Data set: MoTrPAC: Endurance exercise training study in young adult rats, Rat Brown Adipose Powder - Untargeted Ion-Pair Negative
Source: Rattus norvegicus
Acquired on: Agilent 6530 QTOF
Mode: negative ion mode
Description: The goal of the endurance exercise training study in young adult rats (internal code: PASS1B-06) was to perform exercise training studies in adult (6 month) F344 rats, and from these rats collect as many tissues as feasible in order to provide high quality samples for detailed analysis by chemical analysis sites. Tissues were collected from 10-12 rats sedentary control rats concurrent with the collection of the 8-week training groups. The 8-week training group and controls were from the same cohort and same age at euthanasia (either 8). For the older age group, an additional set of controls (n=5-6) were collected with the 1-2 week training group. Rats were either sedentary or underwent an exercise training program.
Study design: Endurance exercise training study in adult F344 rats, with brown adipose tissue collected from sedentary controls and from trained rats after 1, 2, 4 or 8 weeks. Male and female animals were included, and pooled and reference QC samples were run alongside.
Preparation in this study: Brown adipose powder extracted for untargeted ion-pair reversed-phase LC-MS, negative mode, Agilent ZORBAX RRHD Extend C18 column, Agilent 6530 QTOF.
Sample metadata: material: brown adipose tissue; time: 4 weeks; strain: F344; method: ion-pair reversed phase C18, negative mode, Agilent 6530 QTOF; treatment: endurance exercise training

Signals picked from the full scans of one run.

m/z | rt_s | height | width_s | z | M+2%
520.153 | 132 | 3.0e3 | 8 | - | -
509.105 | 132 | 2.7e3 | 11 | - | -
783.222 | 132 | 2.5e3 | 6 | 1 | -
504.196 | 132 | 2.3e3 | 7 | - | -
480.203 | 133 | 1.2e4 | 8 | 1 | -
486.221 | 133 | 1.1e4 | 8 | 1 | -
354.083 | 133 | 1.0e4 | 10 | 1 | -
436.242 | 133 | 8.5e3 | 7 | - | -
530.190 | 133 | 8.1e3 | 8 | 1 | 29
289.184 | 133 | 6.8e3 | 7 | - | -
498.175 | 133 | 6.3e3 | 7 | 1 | 43
633.279 | 133 | 6.2e3 | 6 | 1 | -
683.265 | 133 | 4.7e3 | 8 | - | -
427.102 | 133 | 4.4e3 | 9 | - | -
580.169 | 133 | 4.1e3 | 8 | 1 | 45
501.144 | 133 | 3.9e3 | 10 | - | -
339.164 | 133 | 3.9e3 | 7 | - | -
601.272 | 133 | 3.6e3 | 6 | - | -
651.251 | 133 | 3.6e3 | 6 | 1 | 54
733.242 | 133 | 3.4e3 | 8 | 1 | -
519.118 | 133 | 3.4e3 | 9 | - | -
492.241 | 133 | 3.0e3 | 7 | - | -
689.280 | 133 | 2.8e3 | 7 | - | -
657.272 | 133 | 2.7e3 | 5 | - | -
598.136 | 133 | 2.7e3 | 9 | - | -
497.152 | 133 | 2.6e3 | 8 | - | -
701.233 | 133 | 2.4e3 | 5 | - | -
469.136 | 134 | 6.9e3 | 7 | 1 | 48
306.050 | 134 | 6.0e3 | 8 | - | -
451.164 | 134 | 5.3e3 | 12 | - | -
583.300 | 134 | 4.9e3 | 7 | - | -
507.160 | 134 | 4.4e3 | 8 | - | -
622.212 | 134 | 3.9e3 | 7 | - | -
360.150 | 134 | 3.3e3 | 7 | - | -
672.193 | 134 | 3.2e3 | 8 | - | -
475.153 | 134 | 2.9e3 | 6 | - | -
473.060 | 134 | 2.6e3 | 11 | - | -
131.091 | 134 | 2.3e3 | 6 | - | -
457.181 | 135 | 5.0e3 | 8 | - | -
236.004 | 135 | 4.4e3 | 15 | - | -
551.138 | 135 | 4.2e3 | 13 | - | -
604.240 | 135 | 2.9e3 | 9 | - | -
467.045 | 135 | 2.8e3 | 11 | - | -
570.137 | 135 | 2.8e3 | 7 | - | -
704.214 | 135 | 2.5e3 | 10 | - | -
610.258 | 135 | 2.3e3 | 10 | - | -
380.090 | 136 | 5.0e3 | 11 | - | -
398.062 | 136 | 4.8e3 | 11 | - | -
424.138 | 137 | 4.8e3 | 8 | - | -
386.107 | 137 | 4.1e3 | 12 | - | -
533.168 | 137 | 3.7e3 | 9 | - | -
108.021 | 137 | 3.6e3 | 14 | - | -
290.944 | 137 | 2.9e3 | 14 | - | -
480.065 | 137 | 2.7e3 | 12 | - | -
326.044 | 137 | 2.6e3 | 10 | - | -
628.046 | 138 | 4.1e3 | 6 | - | -
462.094 | 138 | 3.4e3 | 11 | - | -
423.035 | 138 | 2.6e3 | 4 | - | -
395.096 | 139 | 6.0e3 | 6 | - | -
552.060 | 139 | 5.0e3 | 7 | - | -
534.083 | 139 | 4.3e3 | 7 | - | -
446.066 | 139 | 3.8e3 | 26 | - | -
441.009 | 139 | 3.7e3 | 4 | - | -
371.083 | 139 | 2.5e3 | 30 | - | -
605.159 | 140 | 4.3e3 | 22 | - | -
517.140 | 140 | 4.0e3 | 22 | - | -
289.080 | 140 | 3.5e3 | 19 | - | -
512.079 | 140 | 3.2e3 | 7 | - | -
458.108 | 140 | 3.1e3 | 12 | - | -
599.143 | 140 | 2.8e3 | 23 | - | -
625.131 | 140 | 2.5e3 | 15 | - | -
447.172 | 141 | 1.1e4 | 13 | - | -
618.221 | 141 | 3.0e3 | 19 | - | -
303.083 | 141 | 2.4e3 | 16 | - | -
459.126 | 142 | 1.1e4 | 12 | 1 | 43
594.231 | 142 | 8.9e3 | 12 | - | -
294.095 | 142 | 7.5e3 | 23 | - | -
397.142 | 142 | 5.6e3 | 11 | - | -
200.057 | 142 | 5.5e3 | 11 | - | -
606.183 | 142 | 4.2e3 | 9 | - | -
571.145 | 142 | 2.7e3 | 9 | - | -
430.159 | 142 | 2.4e3 | 8 | - | -
665.304 | 143 | 1.2e4 | 8 | 1 | -
454.216 | 143 | 1.1e4 | 7 | 1 | 37
110.025 | 143 | 7.9e3 | 13 | - | -
423.083 | 143 | 7.4e3 | 11 | - | -
671.323 | 143 | 7.2e3 | 8 | 1 | -
111.021 | 143 | 6.5e3 | 14 | - | -
760.369 | 143 | 5.9e3 | 7 | 1 | 51
576.160 | 143 | 5.3e3 | 10 | 1 | -
765.280 | 143 | 3.9e3 | 9 | 1 | 55
606.283 | 143 | 3.9e3 | 6 | - | -
901.406 | 143 | 3.8e3 | 6 | - | -
61.989 | 143 | 3.8e3 | 13 | - | -
883.436 | 143 | 3.8e3 | 4 | - | -
748.415 | 143 | 3.7e3 | 7 | - | -
659.285 | 143 | 3.6e3 | 9 | - | -
446.193 | 143 | 3.4e3 | 6 | - | -
310.151 | 143 | 3.4e3 | 10 | - | -
588.213 | 143 | 3.3e3 | 11 | - | -
830.333 | 143 | 3.3e3 | 7 | - | -
279.039 | 143 | 3.3e3 | 12 | - | -
448.280 | 143 | 3.2e3 | 5 | - | -
758.363 | 143 | 3.2e3 | 5 | 1 | -
701.098 | 143 | 2.9e3 | 16 | - | -
812.362 | 143 | 2.7e3 | 6 | - | -
528.200 | 143 | 2.7e3 | 7 | - | -
1020.396 | 143 | 2.5e3 | 4 | - | -
898.276 | 143 | 2.5e3 | 5 | - | -
753.331 | 143 | 2.5e3 | 8 | - | -
303.046 | 143 | 2.5e3 | 8 | - | -
218.111 | 143 | 2.4e3 | 22 | - | -
613.312 | 143 | 2.4e3 | 5 | - | -
842.371 | 143 | 2.3e3 | 6 | - | -
588.317 | 143 | 2.3e3 | 5 | - | -
747.210 | 143 | 2.3e3 | 6 | - | -
140.036 | 143 | 2.3e3 | 14 | - | -
736.377 | 143 | 1.2e4 | 6 | 1 | -
742.396 | 143 | 1.1e4 | 6 | 1 | -
549.216 | 143 | 1.0e4 | 10 | 1 | -
607.292 | 143 | 1.0e4 | 6 | 1 | 43
683.276 | 143 | 8.6e3 | 7 | 1 | 47
417.066 | 143 | 8.1e3 | 13 | 1 | -
595.339 | 143 | 7.9e3 | 9 | 1 | -
612.202 | 143 | 7.8e3 | 10 | 1 | 48
136.108 | 143 | 7.5e3 | 8 | - | -
696.276 | 143 | 7.0e3 | 9 | 1 | -
889.453 | 143 | 6.5e3 | 6 | 1 | -
215.065 | 143 | 6.2e3 | 12 | - | -
536.219 | 143 | 5.7e3 | 10 | 1 | 41
115.921 | 143 | 5.7e3 | 16 | - | -
435.039 | 143 | 5.4e3 | 8 | - | -
452.211 | 143 | 5.3e3 | 7 | - | -
907.426 | 143 | 5.0e3 | 7 | 1 | 62
895.472 | 143 | 4.9e3 | 7 | 1 | -
748.327 | 143 | 4.6e3 | 6 | 1 | -
702.292 | 143 | 4.6e3 | 8 | - | -
689.295 | 143 | 4.4e3 | 8 | - | -
677.256 | 143 | 4.3e3 | 8 | - | -
371.189 | 143 | 4.2e3 | 11 | - | -
605.286 | 143 | 4.2e3 | 5 | - | -
524.265 | 143 | 4.1e3 | 9 | - | -
867.323 | 143 | 4.0e3 | 7 | - | -
741.191 | 143 | 3.9e3 | 9 | - | -
567.190 | 143 | 3.8e3 | 9 | - | -
824.399 | 143 | 3.6e3 | 7 | - | -
1060.503 | 143 | 3.6e3 | 4 | - | -
317.102 | 143 | 3.5e3 | 9 | - | -
594.133 | 143 | 3.3e3 | 8 | - | -
599.271 | 143 | 3.2e3 | 6 | - | -
729.237 | 143 | 3.2e3 | 7 | - | -
730.360 | 143 | 3.2e3 | 7 | - | -
759.260 | 143 | 3.2e3 | 9 | - | -
913.445 | 143 | 3.1e3 | 6 | - | -
894.268 | 143 | 3.1e3 | 6 | - | -
555.235 | 143 | 3.0e3 | 9 | - | -
299.138 | 143 | 3.0e3 | 7 | - | -
601.353 | 143 | 2.9e3 | 4 | - | -
1054.483 | 143 | 2.7e3 | 4 | - | -
1042.529 | 143 | 2.6e3 | 4 | - | -
435.240 | 143 | 2.5e3 | 6 | - | -
752.345 | 143 | 2.5e3 | 7 | - | -
989.428 | 143 | 2.5e3 | 6 | - | -
606.275 | 143 | 2.5e3 | 8 | - | -
761.259 | 143 | 2.4e3 | 7 | - | -
604.087 | 143 | 2.4e3 | 14 | - | -
1047.341 | 143 | 2.4e3 | 5 | - | -
124.008 | 144 | 1.3e4 | 14 | - | -
132.924 | 144 | 1.3e4 | 15 | - | -
561.171 | 144 | 1.3e4 | 9 | 1 | 46
754.350 | 144 | 1.2e4 | 6 | 1 | 40
306.053 | 144 | 9.0e3 | 14 | 1 | 44
714.247 | 144 | 7.7e3 | 9 | 1 | 54
588.115 | 144 | 7.6e3 | 9 | 1 | 54
270.005 | 144 | 7.1e3 | 11 | - | -
558.164 | 144 | 7.1e3 | 7 | 1 | -
818.380 | 144 | 5.3e3 | 8 | 1 | -
747.307 | 144 | 5.1e3 | 9 | - | -
277.084 | 144 | 4.6e3 | 11 | - | -
383.143 | 144 | 4.4e3 | 10 | 1 | 43
487.090 | 144 | 4.2e3 | 10 | - | -
836.353 | 144 | 4.0e3 | 8 | - | -
362.001 | 144 | 3.9e3 | 14 | - | -
453.199 | 144 | 3.9e3 | 9 | - | -
720.266 | 144 | 3.4e3 | 8 | - | -
432.033 | 144 | 3.2e3 | 8 | - | -
445.194 | 144 | 3.1e3 | 5 | - | -
379.173 | 144 | 3.0e3 | 7 | - | -
849.343 | 144 | 2.8e3 | 6 | - | -
534.212 | 144 | 2.7e3 | 12 | - | -
901.489 | 144 | 2.6e3 | 4 | - | -
677.342 | 144 | 2.3e3 | 7 | - | -
570.143 | 145 | 6.2e3 | 10 | - | -
118.929 | 145 | 5.3e3 | 15 | - | -
535.110 | 145 | 5.1e3 | 14 | - | -
600.251 | 145 | 4.9e3 | 11 | - | -
402.159 | 145 | 4.0e3 | 12 | - | -
246.028 | 145 | 3.8e3 | 16 | - | -
465.145 | 145 | 3.7e3 | 12 | - | -
134.048 | 145 | 3.2e3 | 9 | - | -
741.289 | 145 | 3.2e3 | 8 | - | -
456.123 | 145 | 3.1e3 | 8 | - | -
565.178 | 145 | 3.0e3 | 6 | - | -
288.181 | 145 | 2.9e3 | 8 | - | -
855.368 | 145 | 2.4e3 | 6 | - | -
114.934 | 146 | 8.7e3 | 16 | - | -
100.934 | 146 | 8.5e3 | 15 | - | -
368.077 | 146 | 6.0e3 | 13 | - | -
694.208 | 146 | 4.4e3 | 13 | - | -
688.187 | 146 | 4.3e3 | 11 | - | -
432.074 | 146 | 3.9e3 | 11 | - | -
543.199 | 146 | 3.5e3 | 11 | - | -
303.943 | 146 | 3.0e3 | 15 | - | -
645.170 | 146 | 2.8e3 | 10 | - | -
595.231 | 146 | 2.8e3 | 11 | - | -
670.216 | 146 | 2.6e3 | 13 | - | -
424.085 | 146 | 2.5e3 | 6 | - | -
523.157 | 147 | 8.8e3 | 22 | 1 | -
478.142 | 147 | 7.4e3 | 14 | - | -
430.077 | 147 | 7.1e3 | 13 | - | -
541.130 | 147 | 7.1e3 | 21 | - | -
376.098 | 147 | 6.0e3 | 27 | - | -
472.126 | 147 | 5.9e3 | 8 | - | -
625.201 | 147 | 5.2e3 | 12 | - | -
676.234 | 147 | 4.7e3 | 12 | - | -
643.174 | 147 | 4.3e3 | 11 | - | -
543.128 | 147 | 4.2e3 | 12 | - | -
529.177 | 147 | 3.9e3 | 23 | - | -
517.041 | 147 | 3.7e3 | 19 | - | -
490.097 | 147 | 3.6e3 | 16 | - | -
536.059 | 147 | 3.3e3 | 13 | - | -
499.069 | 147 | 3.1e3 | 23 | - | -
631.219 | 147 | 3.0e3 | 12 | - | -
699.116 | 147 | 2.9e3 | 24 | - | -
770.190 | 147 | 2.7e3 | 20 | - | -
572.098 | 147 | 2.7e3 | 17 | - | -
681.139 | 147 | 2.5e3 | 6 | - | -
492.093 | 147 | 2.4e3 | 12 | - | -
452.083 | 148 | 9.2e3 | 10 | 1 | -
388.053 | 148 | 8.0e3 | 26 | - | -
512.081 | 148 | 4.6e3 | 7 | - | -
623.133 | 148 | 4.2e3 | 26 | - | -
617.114 | 148 | 3.9e3 | 24 | - | -
390.051 | 148 | 3.7e3 | 22 | - | -
494.106 | 148 | 3.3e3 | 15 | - | -
705.135 | 148 | 3.1e3 | 17 | - | -
514.076 | 148 | 2.9e3 | 4 | - | -
458.102 | 148 | 2.8e3 | 14 | - | -
647.176 | 148 | 2.7e3 | 12 | - | -
345.992 | 148 | 2.5e3 | 25 | - | -
509.114 | 148 | 2.5e3 | 5 | - | -
363.002 | 148 | 2.4e3 | 14 | - | -
470.056 | 149 | 6.5e3 | 10 | 1 | 44
554.128 | 149 | 5.4e3 | 7 | - | -
534.084 | 149 | 5.3e3 | 12 | - | -
576.105 | 149 | 4.5e3 | 5 | - | -
546.041 | 149 | 4.2e3 | 13 | 1 | -
528.068 | 149 | 3.9e3 | 9 | - | -
382.981 | 149 | 3.7e3 | 7 | - | -
464.038 | 149 | 3.4e3 | 24 | - | -
416.018 | 149 | 3.2e3 | 10 | - | -
347.048 | 149 | 3.1e3 | 5 | - | -
616.087 | 149 | 3.0e3 | 8 | - | -
506.023 | 149 | 2.6e3 | 8 | - | -
401.051 | 150 | 6.6e3 | 7 | - | -
441.006 | 150 | 6.5e3 | 7 | - | -
423.033 | 150 | 5.1e3 | 8 | - | -
407.068 | 150 | 4.4e3 | 8 | - | -
628.044 | 150 | 4.2e3 | 9 | - | -
505.035 | 150 | 4.0e3 | 6 | - | -
523.009 | 150 | 3.8e3 | 7 | - | -
610.067 | 150 | 3.6e3 | 8 | - | -
516.991 | 150 | 3.1e3 | 5 | - | -
443.001 | 150 | 3.1e3 | 8 | - | -
488.049 | 150 | 2.7e3 | 7 | - | -
630.039 | 151 | 2.5e3 | 9 | - | -
387.027 | 152 | 2.7e3 | 15 | - | -
570.055 | 152 | 2.6e3 | 13 | - | -
588.029 | 152 | 2.4e3 | 8 | - | -
141.017 | 153 | 1.2e4 | 20 | - | -
434.951 | 153 | 4.4e3 | 19 | - | -
416.979 | 153 | 3.9e3 | 15 | - | -
450.926 | 153 | 2.4e3 | 17 | - | -
299.006 | 154 | 1.2e4 | 18 | 1 | -
398.982 | 154 | 8.0e3 | 21 | - | -
638.972 | 154 | 5.4e3 | 14 | - | -
482.983 | 154 | 3.6e3 | 16 | 1 | -
143.992 | 154 | 3.5e3 | 15 | - | -
632.957 | 154 | 2.9e3 | 14 | 1 | 63
494.937 | 154 | 2.4e3 | 14 | - | -
381.009 | 155 | 1.2e4 | 17 | 1 | -
463.012 | 155 | 9.3e3 | 14 | - | -
474.968 | 155 | 8.7e3 | 17 | 1 | 46
538.998 | 155 | 6.4e3 | 15 | 1 | -
422.999 | 155 | 5.0e3 | 14 | - | -
621.001 | 155 | 4.0e3 | 13 | - | -
562.986 | 155 | 3.5e3 | 14 | - | -
510.935 | 155 | 3.3e3 | 15 | - | -
296.901 | 155 | 3.1e3 | 16 | - | -
429.950 | 155 | 2.7e3 | 15 | - | -
532.925 | 155 | 2.6e3 | 18 | - | -
396.876 | 155 | 2.4e3 | 15 | - | -
158.939 | 156 | 8.6e3 | 30 | - | -
556.971 | 156 | 7.9e3 | 15 | 1 | 59
316.979 | 156 | 5.7e3 | 28 | - | -
574.949 | 156 | 4.9e3 | 15 | - | -
576.940 | 156 | 3.7e3 | 17 | 1 | 51
598.956 | 156 | 3.4e3 | 15 | - | -
656.951 | 156 | 3.0e3 | 12 | - | -
720.974 | 156 | 2.9e3 | 12 | - | -
550.889 | 156 | 2.8e3 | 17 | - | -
368.920 | 156 | 2.7e3 | 11 | - | -
650.929 | 156 | 2.4e3 | 9 | - | -
634.887 | 156 | 2.4e3 | 15 | - | -
374.993 | 157 | 8.7e3 | 16 | - | -
480.985 | 157 | 8.7e3 | 15 | 1 | -
236.972 | 157 | 5.6e3 | 27 | - | -
516.954 | 157 | 4.9e3 | 16 | - | -
305.023 | 157 | 3.8e3 | 16 | - | -
580.986 | 157 | 3.7e3 | 9 | - | -
640.968 | 157 | 3.2e3 | 10 | - | -
505.001 | 157 | 3.0e3 | 14 | - | -
318.976 | 157 | 2.8e3 | 22 | - | -
534.921 | 157 | 2.8e3 | 16 | - | -
492.948 | 157 | 2.7e3 | 22 | - | -
674.940 | 157 | 2.6e3 | 7 | - | -
518.952 | 157 | 2.5e3 | 13 | - | -
412.934 | 157 | 2.4e3 | 18 | - | -
680.962 | 157 | 2.4e3 | 12 | - | -
796.957 | 157 | 2.3e3 | 9 | - | -
456.995 | 158 | 6.4e3 | 17 | 1 | -
498.983 | 158 | 4.5e3 | 17 | - | -
545.014 | 158 | 4.0e3 | 13 | - | -
291.989 | 158 | 3.1e3 | 18 | - | -
217.854 | 158 | 3.0e3 | 30 | - | -
592.936 | 158 | 2.9e3 | 14 | - | -
714.958 | 158 | 2.9e3 | 14 | - | -
511.951 | 158 | 2.8e3 | 16 | - | -
616.925 | 158 | 2.8e3 | 15 | 1 | 63
378.905 | 158 | 2.8e3 | 16 | - | -
394.961 | 158 | 2.7e3 | 31 | - | -
410.941 | 158 | 2.3e3 | 18 | - | -
232.869 | 159 | 4.3e3 | 22 | - | -
400.979 | 159 | 3.5e3 | 21 | - | -
703.006 | 159 | 2.4e3 | 14 | - | -
314.873 | 159 | 2.3e3 | 17 | - | -
447.921 | 159 | 2.3e3 | 12 | - | -
392.965 | 160 | 6.7e3 | 19 | - | -
652.926 | 160 | 2.4e3 | 14 | - | -
450.921 | 160 | 2.4e3 | 17 | - | -
658.941 | 161 | 2.3e3 | 17 | - | -
368.923 | 163 | 2.6e3 | 19 | - | -
305.023 | 176 | 4.0e3 | 13 | - | -
129.061 | 180 | 7.2e3 | 10 | - | -
287.050 | 181 | 2.8e3 | 12 | - | -
387.117 | 185 | 5.3e3 | 11 | 1 | -
276.941 | 189 | 3.0e3 | 22 | - | -
216.854 | 190 | 1.1e4 | 63 | - | -
1079.941 | 191 | 1.1e4 | 3 | - | -
965.999 | 191 | 9.9e3 | 3 | - | -
1062.019 | 191 | 7.2e3 | 3 | - | -
358.946 | 191 | 2.5e3 | 19 | - | -
580.986 | 192 | 2.8e3 | 23 | - | -
429.949 | 192 | 2.6e3 | 36 | - | -
352.946 | 192 | 2.4e3 | 29 | - | -
452.912 | 193 | 2.6e3 | 13 | - | -
440.968 | 195 | 2.8e3 | 29 | - | -
410.938 | 195 | 2.5e3 | 33 | - | -
529.924 | 195 | 2.3e3 | 34 | - | -
340.994 | 196 | 4.0e3 | 35 | - | -
492.946 | 196 | 2.7e3 | 20 | - | -
516.955 | 197 | 5.0e3 | 32 | - | -
534.919 | 197 | 2.4e3 | 27 | - | -
498.982 | 198 | 3.9e3 | 35 | - | -
518.952 | 198 | 2.4e3 | 34 | - | -
616.926 | 199 | 2.4e3 | 19 | - | -
416.979 | 201 | 4.0e3 | 33 | - | -
576.937 | 201 | 2.5e3 | 23 | - | -
334.977 | 202 | 2.9e3 | 30 | - | -
558.958 | 202 | 2.4e3 | 13 | - | -
249.978 | 210 | 3.7e3 | 37 | - | -
507.066 | 215 | 5.4e3 | 7 | 1 | -
431.080 | 215 | 4.2e3 | 9 | - | -
525.037 | 215 | 2.7e3 | 9 | - | -
639.139 | 215 | 2.7e3 | 6 | - | -
425.063 | 216 | 1.2e4 | 8 | 1 | -
557.137 | 216 | 7.1e3 | 7 | 1 | -
383.014 | 216 | 5.2e3 | 8 | - | -
291.989 | 216 | 4.6e3 | 34 | 1 | -
633.125 | 216 | 4.5e3 | 6 | 1 | -
465.017 | 216 | 3.9e3 | 8 | 1 | -
406.992 | 216 | 3.8e3 | 8 | 1 | -
847.200 | 216 | 3.5e3 | 6 | 1 | -
267.935 | 216 | 3.2e3 | 37 | - | -
475.993 | 216 | 3.0e3 | 5 | - | -
482.981 | 216 | 2.7e3 | 9 | - | -
651.094 | 216 | 2.6e3 | 6 | - | -
349.077 | 217 | 1.3e4 | 8 | 1 | -
443.036 | 217 | 8.9e3 | 9 | 1 | 44
440.028 | 217 | 6.2e3 | 8 | 1 | -
